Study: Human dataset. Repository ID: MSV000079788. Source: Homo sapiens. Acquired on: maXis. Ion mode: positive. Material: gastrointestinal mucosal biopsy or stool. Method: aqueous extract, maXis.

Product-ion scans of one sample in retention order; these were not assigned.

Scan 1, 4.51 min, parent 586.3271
mz,intensity
110.070,21
120.080,29
121.084,19
129.101,100
130.103,21
173.126,23
183.152,21
186.087,48
187.073,30
198.125,19
199.110,47
204.096,27
207.095,24
226.120,55
226.152,28
227.100,36
233.162,64
240.087,20
242.183,32
256.161,30
261.161,21
301.097,20
311.206,30
374.173,21
382.227,22
395.157,22
413.162,30
430.204,33
467.280,20
469.303,23
536.325,31
537.317,19
538.372,19
549.357,21
566.391,20
580.259,19

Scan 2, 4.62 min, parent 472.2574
mz,intensity
110.074,12
113.054,11
116.069,13
129.095,15
130.076,14
130.109,12
131.070,13
133.084,12
144.079,23
159.078,17
166.065,14
177.107,17
179.050,11
187.092,13
188.097,20
189.123,12
213.111,13
223.150,13
224.194,13
229.122,13
239.095,13
240.135,12
266.167,21
290.971,12
307.941,13
319.189,17
321.117,16
325.382,12
344.135,18
354.066,14
376.246,16
404.231,12
469.239,20
470.333,11
470.756,13
472.252,100

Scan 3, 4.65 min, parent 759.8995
mz,intensity
110.073,28
129.103,100
136.072,39
137.078,34
143.118,27
155.079,35
159.073,36
169.140,31
171.112,48
187.073,26
193.108,26
199.108,40
201.120,36
219.135,24
226.123,47
227.100,45
228.097,26
228.132,31
229.109,26
230.145,24
240.137,24
242.109,33
258.120,24
272.148,28
298.113,26
315.195,27
325.223,27
339.195,40
353.202,33
356.168,30
480.774,32
483.286,29
564.337,27
626.813,28
685.320,24
742.368,25

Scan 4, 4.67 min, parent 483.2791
mz,intensity
99.123,19
102.070,16
103.068,21
124.076,20
129.099,39
133.086,94
142.069,20
144.075,79
155.102,29
166.088,18
167.089,17
177.111,100
178.113,34
184.140,18
187.122,19
188.105,21
193.068,17
200.143,21
201.125,28
221.134,24
234.290,18
281.124,26
297.168,17
331.177,24
347.182,19
391.190,20
400.965,22
401.168,25
479.913,16

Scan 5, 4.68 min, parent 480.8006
mz,intensity
102.068,25
110.070,31
111.074,12
130.082,13
133.085,100
139.079,14
140.055,14
141.064,12
141.096,19
144.074,39
146.098,25
150.022,12
155.103,15
157.096,13
159.095,14
177.038,13
177.109,42
200.126,14
201.129,19
215.147,14
240.138,13
260.208,12
277.212,12
278.746,13
283.180,13
308.196,13
377.118,12
382.133,12
382.231,13
433.224,12
435.211,23

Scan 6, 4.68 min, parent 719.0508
mz,intensity
102.052,14
110.072,21
120.081,14
129.102,100
130.106,18
136.072,23
155.081,18
169.136,22
185.091,17
186.087,12
187.067,21
199.107,29
201.119,12
204.101,13
213.086,35
217.091,15
224.101,16
226.152,14
227.102,43
228.169,12
230.145,17
298.128,14
311.209,12
316.114,12
327.193,21
339.199,20
341.146,14
355.151,16
395.156,13
413.173,28
420.190,13
430.193,23
446.750,12
469.304,17
487.229,12
566.359,19

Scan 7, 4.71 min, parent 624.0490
mz,intensity
331.962,2
393.979,5
413.986,3
415.983,3
455.995,3
476.005,4
477.999,6
540.019,13
541.025,3
558.030,5
622.044,100
624.050,3

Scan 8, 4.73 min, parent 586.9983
mz,intensity
110.073,18
120.080,52
127.090,14
129.106,100
130.093,18
155.086,28
159.094,16
169.066,19
177.110,15
181.108,14
187.107,16
199.112,65
201.131,13
209.102,14
224.105,21
226.122,23
227.109,33
231.115,28
238.108,15
238.132,16
242.121,20
242.191,17
260.115,14
278.696,13
294.187,23
327.203,18
341.156,18
355.200,24
398.181,22
459.272,15
470.298,14
516.296,14
517.256,16
536.771,14
556.316,16
558.028,29

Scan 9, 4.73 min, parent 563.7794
mz,intensity
93.044,11
110.073,29
117.104,10
120.085,25
129.104,17
136.080,34
157.133,13
159.087,11
166.064,17
183.150,10
192.107,18
193.104,11
207.129,11
215.143,11
217.138,11
220.141,9
227.101,9
235.121,35
237.129,100
238.134,18
257.148,18
263.136,9
264.135,10
265.125,16
266.134,18
283.154,12
285.138,13
354.201,9
364.180,14
382.191,21
389.267,10
400.171,19
497.231,21
499.230,11
505.263,10
513.253,12

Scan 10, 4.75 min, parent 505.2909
mz,intensity
102.066,22
110.069,16
111.082,12
117.090,15
120.077,22
124.078,19
125.084,18
129.103,22
133.087,100
134.088,28
136.936,17
144.077,60
145.097,12
155.093,19
166.059,16
166.087,15
177.111,99
178.119,17
187.113,13
191.097,12
195.121,16
213.090,14
221.141,27
237.149,17
243.123,13
259.122,14
265.159,14
283.177,18
305.158,19
331.179,13
420.220,14
435.215,12

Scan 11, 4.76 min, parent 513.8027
mz,intensity
122.061,18
124.080,29
127.088,17
129.104,39
130.064,21
132.080,19
133.086,100
144.076,64
159.092,17
166.058,18
166.089,61
173.094,21
177.114,37
183.076,20
187.106,22
196.083,28
199.095,17
218.094,45
221.136,22
233.068,17
249.131,17
251.081,18
266.109,24
277.091,24
303.105,22
308.140,23
347.173,23
349.187,17
353.201,19
391.184,33
395.180,17
444.257,22
460.270,20
469.264,20
479.245,19
497.239,18

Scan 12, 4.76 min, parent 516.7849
mz,intensity
120.079,17
129.106,49
133.086,23
144.071,12
156.101,12
159.093,16
160.100,16
163.984,12
179.112,12
184.103,15
185.104,12
187.107,16
189.094,12
208.097,11
211.135,11
213.086,26
214.133,13
221.138,12
225.105,12
226.144,21
227.106,16
235.131,11
238.121,11
256.139,15
259.792,14
287.152,20
290.181,12
329.186,11
333.077,13
372.699,12
374.251,13
454.720,15
513.295,11
513.761,15
514.257,11
516.784,100

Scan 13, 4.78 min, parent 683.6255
mz,intensity
110.072,17
120.079,14
129.103,100
130.106,25
136.075,59
137.080,16
155.080,31
166.061,15
169.133,15
197.131,35
199.109,16
201.119,15
211.141,14
212.145,14
213.088,17
215.136,16
217.137,16
226.156,15
227.104,22
228.167,14
237.123,20
242.186,15
283.128,19
284.115,18
304.169,24
311.197,16
312.199,21
318.152,14
324.154,15
351.198,16
371.246,16
372.202,16
421.178,15
467.294,14
575.614,14
644.019,15

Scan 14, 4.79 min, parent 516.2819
mz,intensity
102.066,38
103.064,12
111.074,8
120.083,24
121.072,8
124.080,8
129.101,13
131.081,9
133.085,100
134.089,11
144.136,8
146.092,36
152.054,11
155.099,29
156.083,12
166.092,12
177.111,12
187.100,8
215.130,11
233.163,23
234.175,10
253.119,10
254.177,9
261.167,15
318.051,11
322.164,10
322.255,8
329.024,8
349.215,9
379.252,8
395.226,13
405.211,10
410.186,10
415.758,8
445.234,11
516.285,35

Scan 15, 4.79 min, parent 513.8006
mz,intensity
97.968,16
102.068,71
103.060,18
111.074,29
120.081,51
124.077,95
129.097,26
131.072,14
133.086,88
134.095,14
136.063,14
146.087,23
155.098,25
159.095,21
166.088,39
167.085,21
171.082,15
173.129,27
177.109,100
188.074,15
207.111,21
211.101,15
233.163,19
250.074,16
253.119,15
253.154,19
256.165,17
261.154,26
263.109,21
269.081,14
371.220,15
391.207,14
398.219,14
405.255,14
427.205,15
465.123,14

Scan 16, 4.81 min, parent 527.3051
mz,intensity
102.068,14
124.080,9
129.102,6
131.066,7
132.071,5
133.085,100
135.100,5
144.077,39
145.080,4
155.102,11
166.091,9
173.130,7
177.111,50
178.121,4
182.072,4
188.106,6
199.125,6
201.118,6
221.136,5
239.145,4
287.141,6
331.169,5
347.170,4
349.193,5
357.251,5
391.223,6
393.219,5
479.264,6
507.285,4
523.275,5

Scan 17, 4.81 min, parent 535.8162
mz,intensity
102.069,16
110.072,19
122.062,22
124.079,19
129.102,23
133.085,100
134.087,18
144.076,89
155.096,18
166.090,65
177.111,84
179.118,20
188.101,28
196.085,22
199.103,18
210.122,16
221.137,48
240.108,15
243.120,14
251.126,14
261.127,14
262.132,17
331.176,14
332.173,20
523.266,19

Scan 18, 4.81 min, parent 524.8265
mz,intensity
89.057,8
102.066,19
110.069,9
120.081,13
124.078,13
129.100,9
131.070,19
133.085,100
134.089,14
144.076,24
146.095,7
153.071,8
155.094,19
166.089,20
175.095,9
177.111,87
178.114,10
185.099,7
186.121,8
187.107,10
188.103,10
199.091,7
199.123,8
221.133,14
228.137,7
243.122,8
265.155,12
304.146,10
347.163,8
349.185,8
354.945,7
375.196,12
419.224,12
479.236,8
494.266,8
523.258,10

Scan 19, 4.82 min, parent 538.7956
mz,intensity
110.073,7
120.079,5
129.101,6
133.086,8
141.062,4
144.075,6
147.111,5
177.113,8
178.120,5
187.111,5
201.128,4
204.082,4
221.140,6
226.116,5
227.102,4
249.929,4
260.183,4
275.088,4
284.806,4
305.156,4
392.189,5
435.202,4
462.276,4
464.265,4
525.261,4
535.268,8
535.306,4
535.810,4
536.284,8
536.325,6
536.783,4
537.287,4
538.797,100

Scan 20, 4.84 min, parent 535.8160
mz,intensity
98.100,31
105.069,31
120.079,100
124.082,42
133.082,83
139.130,35
144.074,45
166.089,54
167.081,33
173.125,39
175.091,42
177.110,65
178.117,34
179.128,30
199.094,42
201.122,85
207.976,32
217.093,32
224.036,35
233.166,35
235.114,41
240.115,45
248.150,32
251.124,87
263.101,54
268.159,43
290.149,32
305.150,45
306.150,30
315.207,37
321.126,40
337.162,37
365.128,31
410.695,36
435.245,31
446.267,38

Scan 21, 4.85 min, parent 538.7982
mz,intensity
102.066,28
106.070,10
110.072,17
120.079,25
124.082,29
129.101,16
131.075,18
133.085,100
136.072,12
137.074,15
155.100,26
159.098,10
166.086,10
177.112,29
178.124,11
188.091,10
197.128,11
204.124,14
214.130,12
244.180,10
251.121,13
268.118,11
268.146,14
279.115,14
298.143,13
328.177,11
331.179,13
361.193,11
387.146,11
431.199,12
446.258,14
479.250,11
483.337,10
535.260,11
537.294,14
538.793,57

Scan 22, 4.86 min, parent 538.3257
mz,intensity
102.067,37
104.047,4
105.067,5
110.067,4
111.073,7
117.089,12
120.077,16
124.079,49
129.104,8
131.070,11
133.085,100
134.088,7
146.093,16
151.085,5
155.101,16
166.093,6
168.109,8
175.096,7
177.111,32
181.137,4
188.100,6
190.136,5
200.162,4
207.106,4
221.137,6
223.152,7
239.148,6
248.158,8
249.111,4
251.127,5
256.116,4
282.141,4
303.070,5
310.685,4
337.189,4
503.760,4

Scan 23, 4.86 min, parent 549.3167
mz,intensity
89.059,5
102.066,33
120.082,7
124.080,11
129.105,6
131.068,5
133.085,100
134.086,5
144.076,36
146.093,7
155.101,8
157.081,5
166.089,14
177.112,55
178.114,5
188.103,8
221.136,19
243.120,6
265.160,13
287.146,6
297.188,5
309.190,6
331.173,5
347.159,5
465.234,5
507.282,11
523.259,5
525.303,5

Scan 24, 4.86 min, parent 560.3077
mz,intensity
110.070,2
133.085,7
144.076,7
166.088,6
177.112,7
178.119,1
186.122,1
188.102,3
221.136,2
262.125,1
283.183,1
287.150,1
306.150,1
350.173,1
365.148,1
391.181,1
419.227,2
535.794,1
557.302,6
557.803,8
558.302,3
560.308,100

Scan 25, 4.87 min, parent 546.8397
mz,intensity
102.067,21
110.070,6
117.093,5
120.080,5
124.078,14
129.103,5
131.068,8
133.085,100
134.089,10
136.073,5
144.075,27
146.092,12
155.097,13
159.090,6
166.091,14
168.112,7
175.097,6
177.111,64
178.114,8
188.103,7
199.101,4
199.122,5
210.116,7
221.139,17
243.123,6
265.167,7
283.181,4
287.149,5
331.171,11
463.249,6
525.283,7

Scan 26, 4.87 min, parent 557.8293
mz,intensity
122.063,9
130.106,9
133.086,100
144.076,65
166.090,29
173.133,11
177.111,86
188.100,15
199.124,9
209.105,15
221.138,29
222.140,9
243.122,12
262.117,16
284.139,9
287.141,10
306.152,10
321.122,10
347.173,11
350.171,10
375.194,10
435.226,9
463.237,11
523.266,9
525.276,13
535.282,14

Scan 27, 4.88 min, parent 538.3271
mz,intensity
102.066,71
110.068,12
111.073,14
120.082,13
124.080,14
129.075,9
129.105,15
130.114,8
133.086,100
135.090,8
146.091,27
148.899,8
155.103,7
156.096,8
159.097,11
166.094,10
167.085,8
168.103,14
175.096,7
177.111,56
186.077,7
188.101,8
197.123,10
202.130,8
213.085,11
221.145,15
223.162,8
235.077,8
243.185,7
248.153,12
273.146,8
284.145,8
423.274,9
446.234,10
478.264,8
527.222,8

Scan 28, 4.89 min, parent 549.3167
mz,intensity
102.066,35
117.086,7
120.081,7
129.102,19
131.069,13
133.085,100
134.089,15
144.074,30
146.093,15
155.091,14
166.089,12
169.133,8
175.096,11
177.113,60
178.115,9
199.089,7
199.129,16
213.091,7
221.136,18
226.157,7
235.113,8
240.135,7
245.137,8
303.148,7
372.170,8
375.209,6
415.195,8
419.216,8
419.231,7
479.965,8
523.271,7

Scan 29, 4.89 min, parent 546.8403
mz,intensity
100.071,11
102.067,19
110.070,19
124.079,30
129.102,30
130.111,15
133.085,100
136.064,13
144.077,31
146.092,21
155.097,23
159.085,20
166.091,44
167.112,11
172.106,13
177.110,40
184.094,13
188.103,19
195.100,15
199.104,14
209.090,12
219.123,13
221.137,22
223.147,17
225.043,11
235.125,13
237.141,18
354.187,13
357.235,19
375.206,12
436.706,11
439.232,13
439.687,12
449.708,12
463.257,17
479.238,14

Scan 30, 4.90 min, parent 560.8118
mz,intensity
102.067,8
120.077,5
124.078,9
129.101,13
131.067,8
133.084,21
144.076,19
155.103,9
159.090,4
173.125,5
175.104,5
177.112,16
178.116,7
193.061,4
199.067,4
199.178,11
200.188,6
201.119,6
210.122,5
221.128,4
227.173,11
228.182,8
229.154,4
233.149,8
235.097,5
265.166,6
302.717,4
303.129,5
326.251,6
328.977,4
354.197,5
442.069,5
453.226,4
557.299,6
558.297,9
560.811,100
